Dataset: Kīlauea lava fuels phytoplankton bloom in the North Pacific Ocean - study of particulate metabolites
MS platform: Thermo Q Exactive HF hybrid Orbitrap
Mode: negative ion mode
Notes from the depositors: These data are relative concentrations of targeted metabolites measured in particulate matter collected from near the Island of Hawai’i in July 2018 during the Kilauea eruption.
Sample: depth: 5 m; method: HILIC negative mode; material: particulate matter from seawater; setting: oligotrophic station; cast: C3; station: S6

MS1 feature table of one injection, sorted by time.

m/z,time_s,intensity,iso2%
60.9672,921,1.6e5,-
117.0397,921,1.3e5,-
160.9784,921,9.2e4,-
214.8323,921,7.4e4,-
176.9562,921,7.1e4,-
89.0232,921,6.9e4,-
454.7751,922,1.2e5,-
453.7766,922,1.2e5,-
60.8695,923,3.1e5,-
385.8181,923,1.7e5,-
134.8642,923,8.7e4,-
134.9596,923,7.2e4,-
117.0183,924,1.3e5,-
87.0076,924,8.2e4,-
129.0911,924,8.6e4,-
138.9434,924,6.7e4,-
333.8383,925,1.9e5,-
176.9326,925,1.4e5,-
218.9443,925,9.8e4,-
249.9705,926,1.6e5,-
165.0186,926,1.0e5,-
175.9363,927,1.3e5,-
149.0082,927,6.6e4,-
347.8191,927,5.9e4,-
109.0397,928,3.1e5,-
132.8669,928,1.6e5,-
82.0287,928,1.1e5,-
262.9026,928,9.0e4,-
103.9884,928,8.6e4,-
65.0132,929,1.5e5,-
96.7136,929,9.6e4,-
131.0354,929,8.7e4,-
61.0271,930,1.7e5,-
196.9276,930,1.0e5,-
295.8390,930,9.1e4,-
287.8503,930,8.7e4,-
274.8878,930,6.2e4,-
252.9149,931,1.8e5,-
276.8658,931,1.5e5,-
138.0187,932,6.1e4,-
